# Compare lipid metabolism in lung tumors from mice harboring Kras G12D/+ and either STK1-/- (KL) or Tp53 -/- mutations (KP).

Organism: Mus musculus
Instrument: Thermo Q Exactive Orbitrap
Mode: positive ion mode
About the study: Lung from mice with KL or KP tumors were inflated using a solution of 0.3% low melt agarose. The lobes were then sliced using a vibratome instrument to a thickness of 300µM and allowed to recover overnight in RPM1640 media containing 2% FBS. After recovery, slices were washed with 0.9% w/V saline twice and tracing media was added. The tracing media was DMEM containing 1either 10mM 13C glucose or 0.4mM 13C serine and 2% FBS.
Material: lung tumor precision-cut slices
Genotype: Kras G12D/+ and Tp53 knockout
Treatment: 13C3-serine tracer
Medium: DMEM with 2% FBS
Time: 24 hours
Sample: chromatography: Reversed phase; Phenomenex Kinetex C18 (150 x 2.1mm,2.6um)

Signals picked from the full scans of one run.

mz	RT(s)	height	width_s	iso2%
820.621	767	1.5e7	8	-
658.540	767	6.6e7	5	10
770.605	767	3.9e7	6	-
822.637	767	2.2e7	6	16
558.509	767	1.3e7	5	7
728.559	768	5.1e7	7	8
523.472	768	3.0e7	5	7
641.514	768	9.7e6	5	11
785.653	769	1.3e8	7	13
772.622	769	2.6e7	10	13
796.621	769	7.1e7	6	14
634.540	769	3.2e7	5	9
1550.210	770	1.0e7	6	54
754.571	770	8.8e7	9	12
697.365	770	2.4e7	5	6
788.616	771	7.4e8	7	13
746.570	771	3.1e8	6	13
1576.226	772	2.1e7	5	50
838.632	773	8.1e7	11	14
796.585	773	7.1e7	6	24
808.667	773	1.6e7	6	26
769.622	773	1.0e7	7	15
1599.278	773	1.7e7	5	53
811.669	774	1.3e9	8	17
1622.331	774	1.1e7	5	61
761.653	775	1.0e7	6	-
833.650	776	1.5e7	9	17
568.566	777	1.1e7	5	29
549.488	778	4.7e7	7	8
584.525	778	3.4e7	7	8
831.695	779	7.3e7	7	14
972.735	779	8.3e6	6	23
828.692	779	2.6e7	5	17
757.708	779	1.2e7	9	-
773.653	780	1.8e7	6	14
658.541	781	1.1e8	5	9
772.585	781	1.9e7	8	-
787.669	781	1.8e7	6	21
641.514	781	1.2e7	5	-
814.632	782	1.1e8	8	12
921.774	782	1.0e8	15	8
970.786	782	4.6e7	16	-
972.792	782	1.2e7	14	-
790.559	783	9.7e6	29	-
920.770	784	1.6e8	15	-
799.669	784	6.1e7	13	-
870.754	784	4.3e7	15	-
971.789	784	3.1e7	16	-
837.684	784	2.2e7	8	16
776.616	784	1.6e7	7	11
801.676	784	8.6e6	13	-
634.541	786	2.4e8	5	10
704.559	786	2.4e7	6	10
746.606	786	9.6e7	7	10
617.514	786	5.7e7	5	9
599.504	786	3.1e7	5	8
639.496	786	1.7e7	5	10
926.817	786	1.4e7	20	28
822.601	786	1.3e7	6	-
864.648	787	1.9e7	8	18
610.541	789	1.9e8	6	8
644.597	789	8.0e7	6	11
626.587	789	5.6e7	6	10
684.556	789	4.3e7	6	11
593.514	789	8.4e6	6	10
575.503	790	1.1e8	6	8
615.496	790	1.4e7	5	-
800.672	790	3.1e7	13	-
840.648	790	2.4e7	8	16
822.637	791	8.7e6	13	-
748.622	791	3.6e7	6	12
565.567	792	1.5e7	6	-
802.632	792	1.2e7	8	-
730.575	794	7.0e7	6	10
780.590	794	4.4e7	7	11
690.618	794	2.4e7	14	14
772.622	794	2.0e7	7	-
825.684	794	1.7e7	7	18
660.556	794	9.9e7	6	10
824.652	794	2.4e7	7	17
643.530	794	1.6e7	6	10
664.624	795	2.8e7	5	11
710.572	795	8.4e6	7	-
848.616	796	1.2e7	6	16
603.572	796	1.0e7	5	9
784.666	796	4.5e7	5	23
766.655	796	1.3e7	5	24
568.535	797	1.0e7	5	7
636.556	797	9.1e7	6	9
601.519	797	3.2e7	5	9
890.663	797	2.3e7	5	18
732.591	797	9.2e6	5	12
774.638	799	1.9e7	5	15
809.651	799	1.2e7	5	-
686.572	799	8.6e6	6	-
782.607	799	8.4e6	6	18
787.669	799	5.8e8	5	17
810.682	800	6.1e7	6	21
792.671	800	1.5e7	6	27
771.638	801	1.4e7	8	15
1600.346	801	1.6e7	5	54
822.739	802	2.1e7	8	16
813.685	803	2.2e9	9	16
1626.362	803	6.1e7	5	59
576.571	804	8.5e6	7	11
835.666	804	2.9e7	15	17
790.632	805	2.3e7	9	-
791.636	806	1.2e7	9	-
627.641	807	1.5e7	5	8
866.663	808	2.0e7	9	15
609.631	808	1.2e7	4	11
874.653	809	1.8e7	37	-
591.496	810	9.5e6	5	10
551.504	811	2.3e8	5	7
896.770	811	1.9e8	13	20
586.541	811	1.1e8	6	7
554.513	811	1.3e7	5	8
875.656	811	1.0e7	38	-
569.514	811	8.3e6	6	-
816.647	811	3.4e7	9	15
900.802	812	1.2e7	16	-
903.811	812	1.8e7	16	-
824.652	812	9.4e6	8	18
725.397	813	2.1e7	5	5
880.775	813	9.3e6	22	-
904.815	814	1.0e7	18	24
620.598	814	4.2e7	6	9
602.587	814	3.4e7	6	9
974.751	814	9.4e6	5	23
839.700	816	1.6e8	7	16
853.796	816	1.5e8	22	17
850.786	816	1.3e8	22	22
830.708	816	3.5e7	5	14
901.805	816	8.7e6	15	-
833.711	816	1.9e7	7	17
812.698	816	1.2e7	5	-
625.519	817	1.4e7	6	-
800.617	817	1.0e7	7	12
642.546	818	5.1e7	5	8
612.556	819	8.0e7	6	9
789.685	819	4.6e7	6	38
798.682	819	1.1e7	6	27
668.595	819	2.9e7	6	-
1292.220	819	1.1e7	5	49
577.519	820	8.1e7	7	8
646.613	821	4.8e8	6	12
628.603	821	3.7e8	6	11
842.663	822	2.6e7	10	-
815.700	823	2.2e8	8	36
801.685	823	1.8e8	8	16
686.572	825	3.2e7	6	10
618.546	825	1.1e8	6	9
601.519	825	5.3e7	6	6
644.561	827	4.5e7	6	10
827.700	827	5.0e7	10	16
655.603	827	1.6e7	6	10
866.664	827	9.5e6	7	-
666.639	828	1.1e8	6	10
946.786	828	7.1e7	30	-
850.633	828	1.7e7	6	17
826.632	829	1.0e7	8	16
594.546	830	9.8e6	5	8
947.789	830	4.7e7	30	-
892.679	830	3.1e7	7	16
929.819	830	1.3e7	18	-
662.572	832	1.0e8	6	11
645.545	833	2.2e7	6	12
627.535	833	1.8e7	11	-
672.629	833	1.0e7	7	13
667.527	833	9.9e6	6	10
872.770	833	2.3e8	15	19
927.812	833	5.4e7	18	-
924.802	833	3.9e7	18	28
743.686	833	1.5e7	9	-
603.535	834	5.6e7	9	-
620.561	834	4.7e7	6	9
868.680	834	2.7e7	8	-
877.725	834	9.9e6	14	-
638.572	835	7.3e7	9	9
604.538	835	2.6e7	9	-
875.780	835	9.1e6	16	-
834.755	837	9.4e6	14	-
648.629	838	6.3e7	6	29
634.613	838	1.7e7	13	11
616.603	838	1.5e7	13	-
596.561	838	1.1e7	6	8
796.739	840	3.3e7	13	15
593.598	840	1.1e7	6	10
688.588	840	9.1e6	6	11
834.679	840	1.8e7	5	26
794.687	841	5.6e7	5	26
632.634	841	8.9e6	6	23
812.698	841	2.0e8	6	26
646.577	842	1.5e7	5	11
664.588	842	9.5e6	7	12
803.702	842	8.9e6	6	32
629.551	842	8.6e6	6	11
918.695	842	1.2e7	6	23
631.603	844	1.2e7	6	13
838.712	844	1.8e7	6	21
815.701	846	1.6e9	8	18
837.681	846	3.6e7	10	17
1630.394	846	3.1e7	5	61
841.715	851	1.9e8	9	17
622.613	852	1.2e8	5	13
604.603	852	1.1e8	6	11
637.662	854	1.7e7	6	11
655.672	855	2.5e7	6	11
648.629	856	7.6e8	7	12
630.619	857	6.0e8	7	12
1296.252	857	4.6e7	5	46
670.611	857	4.0e7	9	11
1318.233	857	2.2e7	6	45
612.608	857	8.4e6	7	12
844.679	859	2.7e7	15	18
814.713	859	1.8e7	6	-
667.622	859	1.1e7	16	-
579.535	861	5.8e7	6	7
614.572	861	3.3e7	6	10
922.786	862	7.5e7	20	-
666.618	862	2.1e7	17	-
769.702	862	1.7e7	19	-
828.648	863	1.5e7	7	17
537.524	864	2.3e7	6	7
555.535	864	1.7e7	6	6
753.428	864	1.5e7	6	6
572.562	864	1.5e7	6	7
844.721	867	1.2e7	12	-
826.713	867	9.2e6	6	22
840.708	867	1.2e7	13	-
869.734	869	1.0e7	14	-
817.716	870	1.0e8	8	-
674.645	870	7.3e7	6	13
656.634	870	4.8e7	6	13
820.725	870	1.9e7	8	4
670.577	870	1.3e7	6	9
818.719	871	6.6e7	8	-
640.588	871	3.5e7	7	9
624.629	871	3.1e7	6	-
972.802	871	1.2e7	24	-
918.695	871	8.4e6	8	17
605.551	872	3.2e7	7	8
668.655	873	6.9e7	6	11
852.648	873	1.9e7	7	-
766.692	873	1.1e7	20	-
598.577	874	1.2e7	6	10
563.540	874	9.7e6	6	-
581.551	874	9.6e6	7	10
829.716	875	5.7e7	9	17
650.645	877	1.6e8	6	29
629.551	878	1.2e7	6	-
636.629	879	7.7e7	6	12
618.619	879	6.3e7	6	11
894.695	879	3.7e7	9	-
646.577	879	3.0e7	6	7
856.776	879	2.3e7	22	-
694.671	879	1.3e7	6	15
857.779	881	1.4e7	21	-
878.808	883	3.2e7	27	-
662.645	883	2.6e7	6	12
920.710	883	1.5e7	8	18
926.817	883	1.4e7	36	-
870.695	884	2.7e7	11	16
644.634	884	1.8e7	6	12
876.802	885	1.4e8	26	-
899.789	885	6.1e7	18	-
929.827	885	1.3e7	34	-
896.713	888	1.0e7	9	-
950.817	888	1.2e7	29	-
825.764	888	9.0e6	17	-
823.758	889	1.5e8	17	-
827.710	890	9.1e6	16	-
822.755	890	2.7e8	17	-
824.761	890	4.5e7	17	-
953.827	890	9.6e6	30	-
676.660	892	9.2e6	7	29
903.811	892	7.6e7	24	20
840.729	892	4.3e7	7	21
902.807	892	2.2e7	23	-
862.711	892	1.0e7	7	20
819.718	893	2.2e7	13	-
822.722	893	1.0e7	6	24
900.800	896	9.4e7	23	-
951.821	896	8.3e6	30	-
638.645	900	9.0e6	6	34
896.770	901	5.5e8	16	24
901.725	901	2.4e7	17	23
948.802	901	1.4e7	18	-
869.733	901	1.4e7	20	22
969.764	903	8.5e6	12	-
843.731	903	1.4e8	9	19
866.724	903	1.5e7	19	-
795.718	904	5.3e7	16	21
792.708	905	3.1e7	17	23
1322.264	908	1.5e7	6	51
650.645	908	6.3e8	7	15
632.634	908	5.1e8	7	15
1300.283	908	2.5e7	5	54
672.626	908	2.3e7	7	16
676.660	913	1.2e8	6	12
658.650	913	8.4e7	6	11
1449.981	913	1.0e7	8	43
846.695	914	2.0e7	12	15
599.504	914	1.6e7	7	9
1467.007	914	1.4e7	7	45
830.664	915	2.3e7	8	19
868.740	918	8.7e6	16	-
899.789	919	2.4e7	19	-
871.750	919	9.7e6	15	-
885.801	919	9.5e6	17	-
883.794	920	2.4e7	19	-
879.812	922	1.5e8	18	22
876.802	922	1.4e8	19	25
882.791	922	3.8e7	19	-
872.712	922	2.6e7	16	16
916.739	922	1.9e7	11	-
846.736	922	1.2e7	25	-
607.566	922	1.2e7	6	-
919.749	924	2.7e7	12	21
917.742	924	1.3e7	11	-
565.555	926	1.1e7	6	9
583.566	926	8.8e6	6	-
600.593	926	8.6e6	6	10
946.768	928	1.6e7	12	-
869.735	928	9.2e6	15	-
945.764	930	2.6e7	12	-
942.754	930	1.6e7	12	27
786.742	931	1.3e7	12	-
652.660	931	1.1e8	7	46
785.739	933	2.6e7	10	-
842.724	935	2.1e7	24	-
678.676	937	1.2e7	6	37
948.801	939	1.3e7	22	-
895.749	939	5.9e7	27	20
892.739	939	5.9e7	17	24
664.660	939	3.8e7	7	-
647.653	939	1.3e7	7	-
646.650	941	2.7e7	7	-
665.664	941	1.8e7	7	-
922.728	941	1.0e7	10	17
872.770	943	4.9e8	18	-
972.801	943	2.2e7	19	26
875.780	943	2.0e7	18	-
878.729	943	1.3e7	18	-
927.741	943	9.9e6	24	-
949.804	943	9.1e6	23	-
873.773	945	2.9e8	18	-
877.725	945	2.2e7	19	-
922.786	947	1.8e8	23	-
921.765	947	2.1e7	13	-
1451.996	948	9.7e6	9	47
821.733	949	6.0e7	24	-
924.793	949	4.1e7	23	-
929.827	949	2.7e7	30	-
1469.022	949	1.3e7	9	43
820.730	949	8.9e6	24	-
818.724	951	4.0e7	24	-
822.737	951	3.3e7	24	-
930.830	951	1.5e7	29	-
1019.780	951	9.8e6	11	27
1016.770	951	9.1e6	12	30
845.734	956	2.3e7	13	-
926.817	960	4.3e7	30	25
854.759	960	2.5e7	17	20
945.764	964	3.2e7	21	20
853.725	964	2.4e7	17	-
943.758	964	1.8e7	22	-
575.503	965	8.5e6	17	-
848.770	966	6.5e8	17	18
942.754	966	2.8e7	21	-
744.593	970	1.2e7	7	-
727.566	970	9.3e6	7	-
871.749	971	8.7e7	15	18
868.739	971	5.9e7	20	24
928.775	974	1.4e7	16	-
678.676	975	8.8e7	8	14
660.665	975	6.6e7	8	13
907.834	977	1.0e7	42	-
921.764	983	7.2e7	34	-
992.770	983	3.6e7	23	29
920.761	983	1.9e7	32	-
995.780	984	5.9e7	13	23
918.755	986	7.6e7	32	-
903.820	986	4.7e7	57	99
922.767	986	4.3e7	31	8
858.791	986	1.9e7	23	22
584.561	986	2.0e7	7	8
908.806	986	1.4e7	27	25
901.796	986	1.2e7	23	-
874.727	986	8.7e6	13	-
942.755	987	2.8e7	13	-
898.786	990	2.8e8	22	20
847.749	990	1.2e8	17	17
844.739	990	9.4e7	18	21
902.817	990	7.2e7	59	-
945.765	990	5.3e7	13	19
948.801	990	4.8e7	24	24
943.758	990	1.9e7	13	-
903.742	990	1.3e7	23	31
972.802	994	2.3e7	15	-
